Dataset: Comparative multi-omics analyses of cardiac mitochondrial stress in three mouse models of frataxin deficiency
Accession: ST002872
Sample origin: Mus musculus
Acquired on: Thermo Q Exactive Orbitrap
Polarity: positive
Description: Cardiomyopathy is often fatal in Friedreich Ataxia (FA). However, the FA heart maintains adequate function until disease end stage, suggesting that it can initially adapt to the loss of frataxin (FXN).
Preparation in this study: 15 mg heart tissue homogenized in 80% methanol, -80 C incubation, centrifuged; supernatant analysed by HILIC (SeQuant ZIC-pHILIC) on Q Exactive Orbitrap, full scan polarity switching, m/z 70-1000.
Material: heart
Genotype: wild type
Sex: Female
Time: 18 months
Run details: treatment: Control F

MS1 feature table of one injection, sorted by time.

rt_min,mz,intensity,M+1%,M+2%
14.61,143.040,3.6e4,-,-
14.63,444.032,2.4e5,-,-
14.63,320.020,4.7e4,-,-
14.63,168.102,4.5e4,-,-
14.65,260.001,1.0e5,-,-
14.65,204.033,7.2e4,-,-
14.67,133.097,5.1e5,5,-
14.70,164.920,5.4e4,-,-
14.70,259.190,3.8e4,-,-
14.74,158.621,1.4e5,-,-
14.74,270.148,3.9e4,-,-
14.76,116.071,4.7e5,7,-
14.76,372.216,4.5e4,-,-
14.76,133.076,4.5e4,-,-
14.78,189.135,3.1e5,-,-
14.78,228.123,5.1e4,-,-
14.80,253.179,4.4e4,-,-
14.80,316.961,4.1e4,-,-
14.80,297.916,4.0e4,-,-
14.80,466.014,4.0e4,-,-
14.83,262.907,7.2e4,-,-
14.83,259.961,5.7e4,-,-
14.85,290.207,1.3e5,-,-
14.85,203.150,1.0e5,-,-
14.89,133.076,4.2e4,-,-
14.96,97.076,9.8e4,-,-
14.98,354.007,5.0e4,-,-
15.00,238.165,4.8e4,-,-
15.02,316.051,1.4e5,18,-
15.02,210.170,8.8e4,-,-
15.02,123.594,7.3e4,-,-
15.02,111.092,5.8e4,-,-
15.02,297.057,5.5e4,-,-
15.02,163.108,5.0e4,-,-
15.02,122.086,4.4e4,-,-
15.02,120.102,4.2e4,-,-
15.02,145.108,3.9e4,-,-
15.04,139.018,5.9e4,-,-
15.04,185.021,3.9e4,-,-
15.04,356.957,3.7e4,-,-
15.06,236.998,4.0e5,7,-
15.06,268.163,9.6e4,-,-
15.06,215.016,6.2e4,-,-
15.06,369.985,4.5e4,-,-
15.08,277.013,7.1e4,-,-
15.08,313.034,6.5e4,-,-
15.08,318.040,5.1e4,-,-
15.08,374.990,4.6e4,-,-
15.08,275.025,4.1e4,-,-
15.08,297.007,4.0e4,-,-
15.10,247.178,7.3e4,-,-
15.10,246.171,7.1e4,-,-
15.10,298.995,3.6e4,-,-
15.13,260.172,9.7e4,-,-
15.13,136.058,5.6e4,-,-
15.13,246.168,4.8e4,-,-
15.15,248.186,5.9e4,-,-
15.15,183.076,3.7e4,-,-
15.19,306.075,9.8e4,-,-
15.21,206.077,2.1e5,-,-
15.23,183.062,3.6e4,-,-
15.25,75.100,4.8e4,-,-
15.25,370.052,3.6e4,-,-
15.30,252.181,4.8e4,-,-
15.30,148.078,3.7e4,-,-
15.30,122.078,3.6e4,-,-
15.32,486.063,3.0e5,16,-
15.32,424.102,1.9e5,-,-
15.32,487.213,8.2e4,-,-
15.32,508.045,7.0e4,-,-
15.32,122.085,3.6e4,-,-
15.34,584.041,5.4e4,-,-
15.34,218.139,3.8e4,-,-
15.38,202.144,4.4e4,-,-
15.43,165.051,4.3e5,-,-
15.43,193.097,3.6e4,-,-
15.49,275.978,4.4e4,-,-
15.51,325.161,1.7e5,-,-
15.51,136.058,5.1e4,-,-
15.51,298.944,4.4e4,-,-
15.51,340.019,4.2e4,-,-
15.56,159.610,1.1e5,-,-
15.58,264.253,4.0e4,-,-
15.60,147.104,3.9e4,-,-
15.62,174.124,8.9e4,-,-
15.64,85.101,3.7e4,-,-
15.64,123.060,3.7e4,-,-
15.64,122.086,3.6e4,-,-
15.64,153.077,3.5e4,-,-
15.66,113.060,3.5e4,-,-
15.69,311.035,4.8e4,-,-
15.69,176.082,4.0e4,-,-
15.71,125.107,1.6e5,-,-
15.71,161.071,1.1e5,-,-
15.71,176.071,5.2e4,-,-
15.71,101.107,4.3e4,-,-
15.71,110.071,4.3e4,-,-
15.71,313.095,4.2e4,-,-
15.73,329.069,9.6e4,-,-
15.73,267.113,4.9e4,-,-
15.75,147.108,1.7e5,-,-
15.75,249.102,9.5e4,-,-
15.75,112.076,8.9e4,-,-
15.75,429.142,6.0e4,-,-
15.75,513.131,5.8e4,-,-
15.75,149.120,4.8e4,-,-
15.75,216.226,4.8e4,-,-
15.75,147.123,4.4e4,-,-
15.75,315.188,4.2e4,-,-
15.75,222.112,3.8e4,-,-
15.75,341.003,3.6e4,-,-
15.77,191.077,3.4e5,-,-
15.77,291.113,1.8e5,-,-
15.77,289.053,9.7e4,-,-
15.77,413.164,9.4e4,-,-
15.77,147.106,8.1e4,-,-
15.77,286.107,7.8e4,-,-
15.77,415.153,6.6e4,-,-
15.77,324.063,6.6e4,-,-
15.77,377.197,5.7e4,-,-
15.77,267.071,5.5e4,-,-
15.77,349.062,3.5e4,-,-
15.79,169.095,4.4e5,-,-
15.79,84.081,2.3e5,-,-
15.79,148.110,1.7e5,-,-
15.79,154.086,6.7e4,-,-
15.79,245.081,6.3e4,-,-
15.79,365.035,5.3e4,-,-
15.79,151.050,4.3e4,-,-
15.79,335.187,4.1e4,-,-
15.79,198.076,3.5e4,-,-
15.81,358.200,4.6e5,17,-
15.81,129.102,3.9e5,-,-
15.81,74.071,1.7e5,-,-
15.81,293.218,1.3e5,-,-
15.81,167.082,1.1e5,-,-
15.81,166.098,8.6e4,-,-
15.81,140.071,8.1e4,-,-
15.81,331.165,6.3e4,-,-
15.81,203.223,6.0e4,-,-
15.81,180.102,5.9e4,-,-
15.81,229.103,5.7e4,-,-
15.81,340.190,5.7e4,-,-
15.81,231.092,5.0e4,-,-
15.81,148.078,4.2e4,-,-
15.81,164.107,4.1e4,-,-
15.81,307.161,3.6e4,-,-
15.84,215.223,4.0e5,-,-
15.84,234.077,1.6e5,-,-
15.84,128.082,5.3e4,-,-
15.84,212.149,5.2e4,-,-
15.84,140.107,3.9e4,-,-
15.84,142.159,3.8e4,-,-
15.88,327.080,1.3e5,-,-
15.88,169.134,4.5e4,-,-
15.88,328.011,4.0e4,-,-
15.88,183.113,3.9e4,-,-
15.88,172.206,3.8e4,-,-
15.90,598.068,9.6e4,-,-
15.90,405.009,4.5e4,-,-
15.90,152.100,4.1e4,-,-
15.90,192.102,4.1e4,-,-
15.90,387.030,3.7e4,-,-
15.90,251.085,3.6e4,-,-
15.92,155.081,1.0e5,-,-
15.92,114.111,4.6e4,-,-
15.94,234.134,5.6e4,-,-
16.01,209.092,3.7e4,-,-
16.03,126.022,3.7e5,-,-
16.09,330.008,4.2e4,-,-
16.14,167.118,5.3e4,-,-
16.14,133.076,4.5e4,-,-
16.16,178.050,4.8e4,-,-
16.16,192.065,4.3e4,-,-
16.16,162.066,3.8e4,-,-
16.18,175.110,1.7e5,-,-
16.18,175.109,1.1e5,-,-
16.18,182.032,9.1e4,-,-
16.18,247.227,4.4e4,-,-
16.22,158.093,3.4e5,-,-
16.22,143.040,4.3e4,-,-
16.22,124.053,3.7e4,-,-
16.22,198.168,3.5e4,-,-
16.22,207.124,3.5e4,-,-
16.24,386.207,1.3e5,-,-
16.24,349.230,8.9e4,-,-
16.24,190.050,7.2e4,-,-
16.24,70.065,4.4e4,-,-
16.24,393.042,3.9e4,-,-
16.27,176.116,3.9e5,-,-
16.27,295.078,1.5e5,-,-
16.27,355.086,1.1e5,-,-
16.27,179.091,6.9e4,-,-
16.27,233.175,5.2e4,-,-
16.29,130.098,2.3e5,-,-
16.29,199.039,5.6e4,-,-
16.29,124.051,4.1e4,-,-
16.29,184.097,3.9e4,-,-
16.29,117.091,3.6e4,-,-
16.29,199.169,3.6e4,-,-
